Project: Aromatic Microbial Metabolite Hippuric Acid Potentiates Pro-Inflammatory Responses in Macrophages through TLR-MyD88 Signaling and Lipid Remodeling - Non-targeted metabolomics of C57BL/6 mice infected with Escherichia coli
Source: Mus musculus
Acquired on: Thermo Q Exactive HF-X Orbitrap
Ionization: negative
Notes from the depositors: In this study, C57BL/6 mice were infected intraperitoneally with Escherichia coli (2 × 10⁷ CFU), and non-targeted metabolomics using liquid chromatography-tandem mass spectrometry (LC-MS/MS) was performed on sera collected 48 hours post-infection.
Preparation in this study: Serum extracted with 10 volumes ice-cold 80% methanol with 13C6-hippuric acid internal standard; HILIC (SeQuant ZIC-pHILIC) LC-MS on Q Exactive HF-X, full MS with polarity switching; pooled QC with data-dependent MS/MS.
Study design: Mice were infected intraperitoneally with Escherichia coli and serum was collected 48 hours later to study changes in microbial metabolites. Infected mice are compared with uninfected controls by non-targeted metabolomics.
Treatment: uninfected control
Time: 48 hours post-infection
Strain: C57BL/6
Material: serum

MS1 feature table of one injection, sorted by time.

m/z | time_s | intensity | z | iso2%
195.9058 | 456 | 1.9e5 | - | -
143.1076 | 457 | 2.3e6 | 1 | -
121.0294 | 457 | 1.9e6 | - | -
76.9700 | 457 | 1.1e6 | - | -
174.9565 | 457 | 7.5e5 | - | -
168.0775 | 457 | 5.3e5 | - | -
95.9801 | 458 | 1.1e6 | - | -
124.0151 | 458 | 7.2e5 | - | -
224.9797 | 458 | 3.0e5 | - | -
139.9844 | 458 | 2.3e5 | - | -
157.1233 | 459 | 2.1e6 | - | -
87.0451 | 459 | 1.5e6 | - | -
167.0166 | 459 | 9.2e5 | - | -
189.0029 | 459 | 4.7e5 | - | -
285.0616 | 459 | 4.5e5 | 1 | -
190.0508 | 459 | 3.2e5 | - | -
141.0668 | 459 | 2.1e5 | - | -
335.0376 | 459 | 2.0e5 | - | -
215.0328 | 461 | 3.6e6 | 1 | -
101.0607 | 461 | 1.9e6 | - | -
357.0315 | 461 | 1.7e6 | 1 | -
359.0482 | 461 | 6.6e5 | - | -
166.0133 | 461 | 3.9e5 | - | -
124.0402 | 461 | 3.3e5 | - | -
378.1091 | 461 | 3.0e5 | - | -
266.9463 | 461 | 2.8e5 | - | -
202.9978 | 461 | 2.5e5 | - | -
112.9879 | 461 | 2.3e5 | - | -
168.0180 | 462 | 1.7e6 | 1 | -
328.1262 | 462 | 2.2e5 | - | -
124.0151 | 463 | 9.1e5 | - | -
336.0468 | 463 | 8.9e5 | - | -
187.1087 | 463 | 7.2e5 | 1 | -
83.7641 | 463 | 2.5e5 | - | -
359.0985 | 463 | 1.9e5 | - | -
138.0196 | 464 | 3.7e6 | - | -
121.0294 | 464 | 2.0e6 | - | -
168.0181 | 464 | 1.8e6 | 1 | -
167.0264 | 464 | 3.3e5 | - | -
83.7633 | 464 | 3.1e5 | - | -
130.0508 | 464 | 2.3e5 | - | -
185.0124 | 464 | 2.2e5 | - | -
96.9847 | 464 | 1.9e5 | - | -
367.1053 | 464 | 1.8e5 | - | -
217.0298 | 465 | 1.2e6 | - | -
160.0979 | 465 | 5.4e5 | 1 | -
165.0193 | 465 | 4.9e5 | - | -
245.1142 | 465 | 3.9e5 | 1 | -
377.0586 | 465 | 3.4e5 | - | -
222.0983 | 466 | 3.8e6 | 1 | -
91.0220 | 466 | 3.5e6 | - | -
84.0091 | 466 | 2.1e6 | - | -
231.1547 | 466 | 2.1e6 | 1 | -
101.0243 | 466 | 1.7e6 | 1 | -
147.0298 | 466 | 1.1e6 | - | -
115.0763 | 467 | 2.0e6 | - | -
76.9700 | 467 | 1.3e6 | - | -
73.0294 | 467 | 1.1e6 | - | -
152.1198 | 467 | 2.1e5 | - | -
146.0821 | 468 | 5.0e5 | - | -
196.0745 | 468 | 4.3e5 | - | -
205.1310 | 468 | 2.2e5 | - | -
154.0179 | 470 | 8.4e5 | - | -
154.0369 | 470 | 2.3e5 | - | -
245.0431 | 471 | 2.8e6 | 1 | -
341.1716 | 471 | 8.8e5 | 1 | -
246.0571 | 471 | 4.7e5 | - | -
350.2283 | 471 | 4.5e5 | 1 | -
158.1185 | 471 | 3.0e5 | - | -
196.0648 | 471 | 2.9e5 | - | -
220.1190 | 471 | 2.7e5 | - | -
238.0252 | 472 | 4.5e5 | - | -
272.0543 | 472 | 2.8e5 | - | -
163.0400 | 473 | 4.7e5 | - | -
189.0904 | 473 | 3.3e5 | - | -
159.0774 | 473 | 1.9e5 | - | -
98.9668 | 474 | 2.1e6 | - | -
383.1225 | 474 | 1.8e6 | 1 | -
391.1546 | 474 | 1.6e6 | 1 | 24
193.0132 | 474 | 1.0e6 | - | -
202.0485 | 474 | 4.6e5 | - | -
195.0104 | 474 | 3.4e5 | - | -
399.0962 | 474 | 2.1e5 | 1 | -
364.0592 | 474 | 2.0e5 | - | -
119.0501 | 474 | 2.0e5 | - | -
181.0638 | 474 | 1.9e5 | - | -
143.1076 | 475 | 2.5e6 | - | -
354.0319 | 475 | 2.0e6 | 1 | 5
174.9566 | 475 | 1.1e6 | - | -
338.1107 | 475 | 1.1e6 | 1 | -
160.0613 | 475 | 1.9e5 | - | -
87.0087 | 476 | 1.0e6 | - | -
164.0387 | 476 | 8.9e5 | - | -
96.9773 | 476 | 6.8e5 | - | -
158.0336 | 476 | 3.1e5 | - | -
335.9021 | 476 | 2.0e5 | - | -
114.0308 | 477 | 1.6e6 | - | -
336.8985 | 477 | 6.8e5 | - | -
91.0221 | 479 | 3.4e6 | - | -
101.0607 | 479 | 2.0e6 | - | -
97.0042 | 479 | 1.1e6 | - | -
158.0399 | 479 | 1.0e6 | 1 | -
360.0927 | 479 | 8.1e5 | 1 | -
103.0149 | 479 | 2.3e5 | - | -
166.0511 | 479 | 2.2e5 | - | -
363.0794 | 479 | 1.8e5 | - | -
147.0298 | 480 | 2.0e6 | - | -
87.0451 | 480 | 1.6e6 | - | -
337.0628 | 480 | 9.2e5 | 1 | -
315.0808 | 480 | 8.1e5 | 1 | -
285.0617 | 481 | 1.4e6 | 1 | -
76.9700 | 481 | 1.1e6 | - | -
368.1246 | 481 | 1.0e6 | 1 | 14
377.0021 | 481 | 6.3e5 | 1 | 9
299.0247 | 481 | 5.5e5 | - | -
254.0154 | 481 | 2.8e5 | - | -
274.1046 | 481 | 2.5e5 | - | -
395.0126 | 481 | 2.3e5 | - | -
138.0196 | 482 | 3.6e6 | - | -
217.0484 | 482 | 6.0e5 | - | -
385.1162 | 482 | 4.0e5 | - | -
258.9210 | 482 | 2.9e5 | - | -
219.0455 | 482 | 2.4e5 | - | -
172.9578 | 483 | 2.3e6 | - | -
363.0230 | 484 | 1.8e6 | 1 | 6
332.1253 | 484 | 7.0e5 | 1 | -
371.1368 | 484 | 4.8e5 | 1 | -
362.0266 | 484 | 4.0e5 | - | -
285.0455 | 484 | 3.6e5 | - | -
147.0299 | 485 | 2.3e6 | - | -
441.0004 | 485 | 3.4e5 | - | -
396.8651 | 485 | 2.9e5 | - | -
195.9058 | 485 | 2.6e5 | - | -
191.0197 | 486 | 2.7e6 | - | -
194.9058 | 486 | 2.0e6 | - | -
121.0294 | 486 | 1.9e6 | - | -
116.9285 | 486 | 1.7e6 | - | -
95.9801 | 486 | 1.1e6 | - | -
96.9773 | 486 | 7.3e5 | - | -
232.9247 | 486 | 6.6e5 | - | -
347.0585 | 486 | 3.8e5 | - | -
272.8833 | 486 | 3.6e5 | - | -
416.1425 | 486 | 3.0e5 | - | -
100.9855 | 486 | 2.5e5 | - | -
474.8426 | 486 | 1.9e5 | 1 | -
172.9579 | 488 | 3.4e6 | - | -
182.0320 | 488 | 6.4e5 | - | -
154.9474 | 488 | 5.9e5 | - | -
369.1211 | 488 | 5.1e5 | 1 | -
173.9574 | 488 | 3.0e5 | - | -
308.0988 | 490 | 1.3e6 | 1 | -
167.0575 | 490 | 3.9e5 | - | -
121.0294 | 492 | 1.7e6 | - | -
175.0247 | 492 | 1.0e6 | - | -
320.0922 | 492 | 2.5e5 | - | -
165.0405 | 493 | 3.4e6 | - | -
179.0561 | 493 | 1.4e6 | - | -
869.9166 | 493 | 2.3e5 | - | -
156.9460 | 494 | 2.3e5 | - | -
869.6157 | 496 | 2.7e5 | - | -
174.0169 | 497 | 1.3e6 | - | -
123.9019 | 497 | 6.2e5 | - | -
966.4631 | 497 | 5.3e5 | 3 | -
966.3520 | 497 | 5.0e5 | - | -
869.7167 | 497 | 2.8e5 | - | -
125.9001 | 497 | 2.2e5 | - | -
966.2404 | 497 | 2.0e5 | 3 | -
147.0298 | 498 | 2.4e6 | - | -
121.0294 | 498 | 1.8e6 | - | -
174.9566 | 498 | 1.4e6 | - | -
161.0455 | 498 | 1.4e6 | - | -
966.6864 | 498 | 4.2e5 | - | -
175.0247 | 499 | 3.6e6 | - | -
138.0196 | 499 | 3.4e6 | - | -
283.0299 | 499 | 2.3e6 | - | -
361.0074 | 500 | 3.8e6 | 1 | 6
191.0198 | 500 | 2.5e6 | - | -
76.9700 | 500 | 1.0e6 | - | -
438.9847 | 500 | 4.4e5 | - | -
353.0900 | 500 | 2.4e5 | - | -
96.9697 | 501 | 2.3e6 | - | -
227.1038 | 501 | 2.6e5 | - | -
138.0196 | 502 | 3.3e6 | - | -
143.0349 | 502 | 2.5e6 | - | -
119.0349 | 502 | 2.4e6 | - | -
143.1076 | 502 | 2.3e6 | - | -
360.0111 | 502 | 8.8e5 | - | -
521.0988 | 502 | 2.6e5 | - | -
124.0072 | 503 | 3.7e6 | - | -
147.0298 | 503 | 2.7e6 | 1 | -
191.0197 | 503 | 2.6e6 | - | -
174.0169 | 503 | 2.1e6 | 1 | -
116.9285 | 503 | 1.6e6 | - | -
245.0125 | 503 | 1.5e6 | 1 | 7
282.0335 | 503 | 9.0e5 | - | -
141.0169 | 503 | 7.3e5 | - | -
503.2112 | 503 | 4.6e5 | 1 | -
462.0970 | 503 | 4.2e5 | - | -
427.1264 | 503 | 3.2e5 | - | -
234.9236 | 503 | 2.5e5 | - | -
